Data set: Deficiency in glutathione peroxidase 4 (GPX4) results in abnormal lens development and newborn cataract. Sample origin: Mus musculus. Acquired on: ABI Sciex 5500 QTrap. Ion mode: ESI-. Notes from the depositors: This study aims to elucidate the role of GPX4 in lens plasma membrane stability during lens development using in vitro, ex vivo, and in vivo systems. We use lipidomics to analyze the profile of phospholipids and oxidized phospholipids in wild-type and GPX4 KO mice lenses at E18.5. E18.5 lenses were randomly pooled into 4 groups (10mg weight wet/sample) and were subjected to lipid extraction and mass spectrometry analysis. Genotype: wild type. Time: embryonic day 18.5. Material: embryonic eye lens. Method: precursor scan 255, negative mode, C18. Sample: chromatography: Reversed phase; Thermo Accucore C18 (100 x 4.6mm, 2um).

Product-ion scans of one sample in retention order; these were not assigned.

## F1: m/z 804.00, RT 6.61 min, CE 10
208.90 8
255.27 41
281.27 51
320.00 10
331.91 8
350.93 10
359.97 9
362.75 8
415.17 8
455.90 9
479.95 11
480.23 12
488.15 12
499.93 18
502.12 9
509.91 12
559.87 12
561.90 8
595.85 8
597.84 28
623.92 9
639.93 8
643.93 12
655.89 13
675.75 12
698.15 18
703.89 20
723.96 9
743.81 9
744.42 100
760.36 10
783.88 20
784.10 25
803.82 12
804.09 9
804.39 8

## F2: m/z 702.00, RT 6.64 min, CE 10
298.00 10
305.05 9
310.98 8
312.28 19
323.01 21
335.00 8
339.04 11
341.05 15
359.99 10
384.91 9
386.05 13
390.01 11
393.99 11
420.14 10
429.94 9
436.17 11
437.12 14
449.92 23
477.92 8
493.79 10
498.06 18
499.94 9
515.92 12
539.89 19
541.89 33
558.00 10
561.91 10
571.89 12
577.92 13
581.87 16
621.91 11
641.94 12
661.90 24
681.94 25
683.82 11
701.92 100

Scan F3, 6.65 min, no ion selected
302.81 20
313.24 100
359.57 20
376.00 8
384.00 24
400.00 8
406.00 16
430.20 38
443.77 44
448.60 12
457.10 30
467.12 28
512.50 4
552.50 44
668.08 68
717.12 54
778.20 50
805.00 32
834.50 4

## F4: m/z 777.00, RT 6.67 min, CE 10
331.09 22
335.19 22
355.05 21
372.90 19
390.99 21
396.96 19
420.92 21
428.96 31
436.89 21
440.06 19
442.95 21
445.00 44
456.83 19
468.89 33
488.92 35
502.90 27
508.98 28
512.99 19
528.86 30
532.90 45
542.94 26
552.93 30
570.88 22
572.85 25
588.88 20
592.90 31
612.86 31
626.90 21
632.86 33
636.98 36
650.89 29
652.84 31
676.86 41
717.01 21
736.89 43
776.88 100

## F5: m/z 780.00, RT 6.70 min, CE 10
344.10 27
353.00 37
355.05 33
356.90 40
362.96 31
373.03 26
389.99 35
447.88 38
463.07 26
476.01 27
481.98 38
490.03 38
493.94 66
498.92 27
510.01 50
511.99 34
515.96 37
535.90 44
537.86 28
555.88 70
565.80 38
575.97 47
579.89 30
595.93 34
613.89 48
615.89 45
631.88 27
639.85 39
666.00 42
679.87 31
695.94 30
699.95 43
719.94 66
739.90 42
759.85 45
779.90 100

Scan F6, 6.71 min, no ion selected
667.64 100

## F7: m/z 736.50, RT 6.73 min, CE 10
255.21 28
256.20 48
298.25 46
300.26 23
302.98 17
305.25 34
312.32 100
335.30 21
340.95 23
357.07 18
367.10 18
384.94 20
387.94 36
399.01 17
432.96 20
436.98 23
442.98 29
449.01 29
466.10 21
476.90 23
482.90 18
489.10 18
513.10 18
523.00 18
528.97 17
532.90 18
548.89 22
552.91 37
556.92 23
570.85 23
572.86 41
612.87 22
668.43 89
696.94 30
716.89 75
736.25 23

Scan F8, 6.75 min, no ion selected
667.67 100

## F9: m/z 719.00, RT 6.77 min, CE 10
321.08 15
323.05 15
355.03 23
364.94 14
390.95 14
400.96 20
418.94 17
446.97 19
448.91 22
450.95 22
454.97 26
466.94 24
470.89 15
475.02 18
476.94 23
482.94 15
492.88 16
494.92 20
504.95 15
514.87 30
516.95 15
534.88 41
554.89 19
574.93 23
578.90 17
594.95 19
598.89 26
614.88 15
618.90 21
619.09 15
638.85 22
655.02 15
658.92 40
678.84 21
698.91 24
718.94 100

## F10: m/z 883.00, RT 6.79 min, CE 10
346.92 48
382.95 43
387.01 36
401.90 64
420.78 33
459.04 38
474.95 38
476.84 55
490.95 40
500.93 45
510.00 36
515.03 48
519.83 71
539.00 67
541.02 48
564.90 40
572.99 40
579.08 48
592.89 52
595.15 45
604.96 36
612.99 52
618.91 55
634.79 36
638.89 100
642.10 50
670.96 36
678.88 83
702.92 76
722.79 86
736.87 48
738.85 43
742.97 38
782.84 52
862.80 55
882.83 69

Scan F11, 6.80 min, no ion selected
301.40 13
322.00 27
341.00 45
358.90 44
391.40 49
399.59 49
405.60 15
418.94 42
458.00 44
477.57 18
512.00 15
542.00 15
552.00 15
649.57 18
696.69 35
703.00 24
729.00 27
745.00 22
778.33 100
786.24 13
804.67 65

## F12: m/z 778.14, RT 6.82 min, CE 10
255.20 34
306.01 6
312.35 11
349.91 5
352.86 4
367.93 5
392.93 6
396.90 9
448.23 7
462.73 7
480.20 22
481.88 7
509.91 18
513.95 8
521.90 10
534.00 7
553.90 5
563.88 5
573.85 10
593.98 7
618.00 10
657.87 8
677.76 4
697.79 8
718.36 100
737.95 13
778.08 36

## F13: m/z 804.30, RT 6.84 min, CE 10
255.21 25
255.48 11
281.22 39
308.98 4
404.92 11
409.95 9
419.30 4
437.24 12
438.25 13
462.26 9
466.95 9
480.20 39
506.22 5
506.40 23
519.98 6
716.47 6
744.41 100
804.45 23

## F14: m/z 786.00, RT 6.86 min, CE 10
281.25 24
312.24 12
336.92 9
340.01 8
354.01 12
369.00 23
384.00 6
401.91 6
417.11 100
419.98 6
421.93 9
435.19 65
437.25 41
665.94 21
679.98 9
699.32 32
785.94 50
786.27 9

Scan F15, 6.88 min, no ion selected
314.14 100
339.91 42
358.85 23
380.82 16
385.80 25
438.29 5
442.71 5
457.29 5
470.50 19
485.78 17
511.16 34
527.00 34
540.21 44
554.50 6
719.00 53
764.50 19
778.25 97
805.28 50

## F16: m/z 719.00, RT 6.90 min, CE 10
314.92 12
319.01 14
368.95 11
376.93 18
384.95 12
402.92 14
404.95 12
407.06 11
410.90 15
418.96 9
422.94 11
434.99 20
446.90 14
454.89 14
455.83 14
458.86 12
470.95 24
474.92 11
492.89 12
494.92 12
514.85 17
515.10 13
527.87 12
534.96 13
541.08 11
554.92 17
570.96 9
574.90 21
594.91 17
598.84 30
618.88 13
638.92 24
654.98 11
678.91 22
698.86 27
718.92 100

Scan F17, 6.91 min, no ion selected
334.50 7
339.83 34
358.73 100
364.00 7
378.88 24
390.60 31
398.78 24
418.00 17
429.12 24
467.09 34
481.00 7
485.32 19
499.10 31
540.71 10
751.00 7
779.50 10
792.14 29
803.06 27

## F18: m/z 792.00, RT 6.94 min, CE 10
310.14 42
321.02 31
359.89 38
365.10 35
391.96 35
396.02 40
397.92 29
407.89 29
411.92 31
414.93 33
416.89 33
429.93 33
438.06 35
461.94 38
470.91 40
481.89 33
501.89 64
507.90 38
515.87 38
519.92 40
527.82 44
543.90 74
563.95 45
587.91 29
623.88 59
627.84 53
631.85 37
651.82 33
667.91 35
671.81 44
691.86 29
723.96 76
731.88 31
751.91 46
771.85 100
791.90 90

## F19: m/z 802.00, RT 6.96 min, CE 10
281.09 45
330.05 24
339.08 48
339.91 24
345.04 73
357.02 55
376.95 36
391.91 48
402.96 24
419.15 42
434.20 64
437.16 88
437.85 100
445.03 45
450.83 58
462.89 24
471.96 45
497.91 30
509.90 64
513.97 48
515.94 67
537.95 39
549.80 64
573.91 48
597.91 48
601.91 27
647.99 27
661.89 39
681.85 45
701.49 24
721.90 36
741.89 58
742.36 55
761.89 30
801.86 91
802.09 39

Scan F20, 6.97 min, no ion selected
314.60 18
322.00 29
342.86 35
360.60 97
390.00 100
398.60 71
402.64 15
420.00 24
450.73 35
498.00 12
570.36 15
640.64 15
654.50 12
718.12 47
726.40 21
751.17 26
778.92 74
791.40 18
805.20 47

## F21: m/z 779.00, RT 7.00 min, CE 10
255.21 54
396.96 21
418.95 24
426.94 25
438.94 22
448.94 23
478.90 19
480.19 29
486.96 19
500.95 27
506.80 20
510.99 25
514.95 44
530.86 25
532.89 23
534.92 25
550.92 24
552.89 19
554.84 22
572.95 19
574.91 33
592.94 19
594.88 46
614.96 28
619.04 28
634.86 22
638.92 42
640.81 19
658.86 29
698.87 19
718.86 36
719.37 31
738.90 23
758.85 26
778.85 100
779.25 27

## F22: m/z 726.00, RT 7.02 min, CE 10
281.24 18
338.95 12
339.91 12
347.01 19
351.96 10
383.90 8
399.05 8
413.97 8
423.89 10
434.01 10
440.92 8
441.84 12
449.87 17
453.89 11
459.90 11
462.38 10
471.98 11
481.89 10
491.99 15
493.87 8
517.94 18
521.90 25
527.89 10
537.96 10
542.01 9
560.02 8
563.81 34
577.86 17
581.90 15
582.81 8
585.89 14
618.04 10
665.93 21
685.82 23
705.84 24
725.93 100

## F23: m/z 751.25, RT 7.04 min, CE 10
301.04 21
303.23 100
315.04 17
354.97 38
363.00 23
396.93 22
403.13 21
409.85 22
416.97 24
427.05 24
433.00 22
439.04 21
462.92 19
468.91 18
470.83 18
486.88 25
507.02 44
510.98 18
518.92 27
520.95 31
522.94 23
526.93 44
528.86 21
546.89 30
570.95 26
586.88 33
588.96 22
590.93 36
610.94 36
650.95 29
670.87 30
690.92 49
710.85 32
730.84 41
750.89 76
751.44 27

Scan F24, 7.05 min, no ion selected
302.80 8
314.43 38
325.83 81
339.44 10
343.00 100
353.50 15
359.30 27
366.71 46
379.55 10
382.60 23
388.15 10
399.25 38
405.67 77
451.50 8
458.17 19
464.21 27
471.00 8
486.36 52
500.31 19
520.00 23
527.36 10
532.85 10
599.00 17
627.75 92
654.00 17
705.40 12
718.62 44
750.55 33
778.70 54
804.85 73
821.25 29
840.00 23

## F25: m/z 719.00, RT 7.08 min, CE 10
303.01 28
303.37 28
313.23 31
314.95 34
363.05 18
369.01 24
378.03 16
384.95 25
414.92 17
424.88 16
434.90 18
437.19 25
450.90 23
454.99 25
459.05 18
474.93 34
492.97 20
494.94 16
512.94 21
514.93 37
534.90 27
551.02 20
554.87 28
569.94 20
578.85 22
594.94 28
596.94 17
598.95 25
618.90 54
638.92 23
658.82 31
678.90 23
698.88 52
700.85 18
718.90 100
719.23 19

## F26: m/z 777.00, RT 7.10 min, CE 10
302.96 23
323.05 33
347.05 30
356.91 24
402.94 24
434.93 22
448.89 23
452.81 38
464.90 27
468.90 30
470.90 32
477.06 23
492.92 27
512.96 32
530.90 32
532.86 25
544.93 36
552.90 58
554.90 23
556.92 27
592.98 33
596.90 30
612.94 26
616.91 45
632.84 38
636.90 76
656.87 27
672.81 37
676.88 27
696.84 32
716.66 23
716.95 26
736.95 27
756.88 68
776.91 100
777.31 40

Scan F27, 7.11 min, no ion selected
313.44 90
319.00 29
334.15 12
338.71 14
359.16 52
406.80 10
419.50 62
471.00 14
534.85 12
540.36 12
545.50 14
554.60 14
574.00 21
717.80 19
778.71 100
804.56 76

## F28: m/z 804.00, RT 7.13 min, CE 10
255.21 38
255.36 32
281.30 38
313.05 57
384.00 22
396.92 32
411.91 11
439.95 57
471.90 59
480.19 35
495.91 8
497.86 8
506.27 100
530.03 32
537.86 11
546.66 14
560.15 24
566.00 24
579.87 27
583.89 35
586.89 22
598.05 49
614.80 41
643.95 70
657.97 14
659.90 22
663.90 11
664.08 8
683.97 19
695.81 32
723.80 22
744.47 78
744.73 14
763.80 32
765.76 27
803.86 54

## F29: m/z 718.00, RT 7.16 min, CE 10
255.21 18
301.08 21
314.01 20
334.00 19
352.97 19
357.04 39
361.06 25
362.94 26
379.99 24
380.95 35
394.99 25
400.92 29
411.89 18
421.00 19
421.93 18
473.22 23
473.93 29
481.04 29
487.91 22
493.91 28
514.00 22
514.88 20
515.91 31
526.08 21
533.87 49
554.03 26
594.01 21
597.91 18
611.92 20
617.90 43
619.96 20
637.89 45
657.89 82
677.89 26
717.86 100
718.12 29

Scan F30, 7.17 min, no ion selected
300.12 32
321.50 55
334.00 11
359.25 29
371.40 32
379.83 26
400.21 37
404.29 24
408.25 42
443.50 32
448.50 5
467.50 18
506.00 11
513.00 26
521.29 8
533.50 63
779.82 100
